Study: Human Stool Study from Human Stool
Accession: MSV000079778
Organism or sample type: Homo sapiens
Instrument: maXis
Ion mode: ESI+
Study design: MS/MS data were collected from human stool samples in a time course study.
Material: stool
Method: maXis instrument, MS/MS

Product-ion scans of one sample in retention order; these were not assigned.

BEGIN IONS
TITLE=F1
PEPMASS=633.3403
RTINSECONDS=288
133.086 30
155.069 16
177.113 16
215.139 14
217.099 18
246.088 15
283.169 18
393.213 20
526.281 16
630.338 22
630.827 21
631.325 30
631.835 15
633.336 100
END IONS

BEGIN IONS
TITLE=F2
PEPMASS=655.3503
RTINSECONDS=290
173.094 9
313.196 8
331.181 9
349.184 8
350.195 8
437.234 25
451.512 8
481.270 12
525.301 8
589.817 9
652.341 14
652.844 18
653.332 17
655.352 100
END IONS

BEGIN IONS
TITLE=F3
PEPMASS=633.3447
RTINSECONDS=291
133.085 16
136.077 5
155.068 6
177.111 8
199.095 6
243.123 8
261.127 10
305.157 5
393.206 8
630.330 17
630.831 18
631.332 14
631.826 6
633.340 100
END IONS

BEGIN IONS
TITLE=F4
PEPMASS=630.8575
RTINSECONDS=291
111.045 46
133.086 65
177.110 80
243.121 60
261.131 94
287.150 61
305.152 46
327.201 54
371.164 50
393.215 54
437.237 100
481.263 55
608.315 47
608.831 86
END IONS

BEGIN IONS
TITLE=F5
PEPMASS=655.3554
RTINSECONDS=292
133.087 20
185.180 12
229.150 23
233.072 11
263.136 12
283.097 13
287.159 13
393.208 15
481.256 15
586.308 13
652.344 26
652.856 14
653.344 16
655.355 100
END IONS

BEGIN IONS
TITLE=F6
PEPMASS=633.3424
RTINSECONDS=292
133.084 9
155.071 6
177.113 7
201.124 5
243.122 4
261.128 7
287.152 5
305.152 4
393.210 5
437.233 6
630.330 12
630.827 21
631.333 10
633.338 100
END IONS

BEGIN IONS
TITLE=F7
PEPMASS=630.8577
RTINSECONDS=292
89.058 45
133.089 100
135.079 44
173.077 37
175.096 36
243.119 37
261.129 76
283.178 36
287.147 40
305.159 48
349.186 51
375.206 42
393.216 73
437.232 81
END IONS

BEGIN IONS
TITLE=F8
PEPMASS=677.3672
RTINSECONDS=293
177.111 12
261.127 12
305.161 8
345.154 9
349.182 14
393.211 10
437.246 9
481.256 11
593.321 10
674.366 18
674.861 20
675.381 8
675.842 11
677.366 100
END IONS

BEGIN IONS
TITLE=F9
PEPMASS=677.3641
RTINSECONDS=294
133.085 14
177.113 8
205.092 7
207.119 7
277.098 7
283.166 7
302.153 6
305.159 7
393.213 8
481.259 12
674.355 15
674.860 12
675.348 11
677.365 100
END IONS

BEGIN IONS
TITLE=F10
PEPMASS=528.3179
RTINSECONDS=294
120.083 10
130.066 8
146.061 14
155.088 11
188.071 15
199.179 25
200.183 8
205.097 25
229.153 12
256.143 7
302.151 100
303.149 18
355.052 6
495.127 6
END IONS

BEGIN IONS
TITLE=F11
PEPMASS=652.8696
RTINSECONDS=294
133.085 51
177.110 91
199.096 32
217.107 45
243.118 35
261.133 37
277.108 32
287.149 40
305.157 43
349.182 82
393.210 100
437.237 87
481.259 64
630.825 44
END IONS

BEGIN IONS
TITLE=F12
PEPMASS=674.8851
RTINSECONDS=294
133.088 69
177.116 83
188.071 56
205.097 55
261.136 53
267.151 49
283.175 51
287.155 65
302.152 65
303.149 53
382.241 56
409.808 52
437.233 100
525.286 62
END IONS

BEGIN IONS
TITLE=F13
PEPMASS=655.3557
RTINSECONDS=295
95.053 4
133.086 14
155.070 4
177.112 6
229.154 5
305.165 4
393.210 8
437.237 6
630.833 4
652.347 15
652.847 12
653.349 9
653.841 6
655.355 100
END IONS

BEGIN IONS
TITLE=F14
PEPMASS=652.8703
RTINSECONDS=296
133.087 100
177.113 50
217.103 28
261.129 51
305.156 35
349.187 41
393.210 73
437.237 39
438.250 28
481.262 45
525.285 57
569.311 36
613.338 29
630.838 29
END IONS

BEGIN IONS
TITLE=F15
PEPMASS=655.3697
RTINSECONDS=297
111.042 33
131.072 24
133.086 100
137.058 26
151.098 23
177.111 50
199.097 25
261.133 32
327.200 34
349.181 30
437.234 24
652.344 28
652.852 70
653.344 32
END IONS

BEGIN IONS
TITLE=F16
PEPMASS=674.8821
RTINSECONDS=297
111.044 25
133.086 100
159.090 23
177.112 52
199.092 23
245.132 25
261.135 23
305.157 42
349.183 57
358.208 31
393.206 30
437.237 59
481.261 31
525.280 31
END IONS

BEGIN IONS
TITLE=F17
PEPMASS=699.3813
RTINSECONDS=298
137.063 12
139.075 13
229.154 12
287.147 14
331.179 13
349.183 12
357.185 12
371.222 14
393.218 12
437.234 14
533.914 13
696.378 32
696.863 18
699.378 100
END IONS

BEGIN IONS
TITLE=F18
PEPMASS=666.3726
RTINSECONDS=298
95.049 32
133.085 100
155.070 36
177.112 57
217.106 39
261.127 27
287.147 39
305.159 40
349.184 91
393.214 83
419.241 33
437.232 78
481.264 57
525.289 36
END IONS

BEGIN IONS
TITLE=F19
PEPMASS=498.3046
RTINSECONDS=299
169.131 62
183.147 88
211.144 47
240.154 54
313.690 100
314.189 79
327.684 39
335.209 35
353.225 41
362.216 53
376.218 79
376.724 35
382.254 39
393.218 43
END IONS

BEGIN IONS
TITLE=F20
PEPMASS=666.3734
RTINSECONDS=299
133.087 40
166.088 29
177.112 38
217.101 39
261.129 38
265.136 38
287.147 52
305.159 35
393.212 53
437.231 100
481.262 45
482.303 28
569.313 36
653.333 31
END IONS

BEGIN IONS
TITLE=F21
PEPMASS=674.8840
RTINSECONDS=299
133.086 100
157.082 24
177.111 68
217.102 27
249.159 29
261.130 39
305.157 30
349.183 39
375.196 24
393.216 45
394.199 37
437.237 43
481.260 32
525.289 33
END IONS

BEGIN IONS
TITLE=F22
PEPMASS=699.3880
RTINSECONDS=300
133.088 89
177.112 47
203.106 34
228.130 37
287.147 42
327.195 53
331.199 32
437.234 40
481.263 40
525.292 32
696.366 100
696.872 58
697.386 57
697.869 50
END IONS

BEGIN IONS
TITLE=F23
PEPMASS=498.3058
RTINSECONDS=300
155.082 26
183.148 66
197.128 25
240.158 60
313.691 100
314.194 33
327.692 25
353.228 36
362.218 51
362.720 46
376.213 70
376.719 34
393.228 29
410.250 46
END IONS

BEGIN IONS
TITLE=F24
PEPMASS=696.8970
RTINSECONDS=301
131.075 28
133.087 100
155.070 33
175.105 29
199.095 28
205.099 31
221.139 41
261.134 30
313.152 27
393.206 48
437.231 43
481.258 42
525.291 30
591.293 44
END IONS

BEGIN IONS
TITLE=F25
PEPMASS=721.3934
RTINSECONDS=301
126.052 15
133.086 32
155.070 14
177.113 17
239.145 12
305.155 13
371.222 17
393.213 13
525.277 14
663.335 19
674.343 15
718.867 24
719.389 13
721.391 100
END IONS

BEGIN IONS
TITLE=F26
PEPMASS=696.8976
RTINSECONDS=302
133.087 100
155.069 37
177.113 46
199.129 37
261.132 40
287.147 40
305.154 71
331.167 48
349.188 73
393.207 48
437.232 51
463.264 37
525.289 64
569.315 39
END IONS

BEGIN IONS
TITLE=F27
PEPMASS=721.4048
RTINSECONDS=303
133.085 88
155.072 48
177.110 62
198.114 36
263.140 36
331.175 42
350.185 36
463.245 37
481.260 68
482.265 52
525.287 44
718.383 100
718.889 79
719.390 46
END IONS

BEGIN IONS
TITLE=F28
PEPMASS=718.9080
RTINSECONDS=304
111.043 61
131.066 51
133.085 74
173.080 47
177.112 100
229.156 47
243.121 54
261.132 83
305.159 52
306.164 47
349.180 57
437.238 72
481.260 50
525.272 72
END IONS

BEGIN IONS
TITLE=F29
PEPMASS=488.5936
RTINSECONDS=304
120.081 100
183.151 83
217.140 51
229.157 70
233.071 79
245.128 49
251.079 43
261.133 42
305.155 42
342.243 69
349.193 43
375.201 49
393.200 50
437.250 46
END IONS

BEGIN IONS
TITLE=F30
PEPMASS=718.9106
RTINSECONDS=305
133.087 100
137.058 54
177.112 61
195.120 47
199.096 42
229.155 49
263.138 72
264.153 49
287.142 41
349.185 39
393.211 95
481.261 51
525.295 94
569.301 86
END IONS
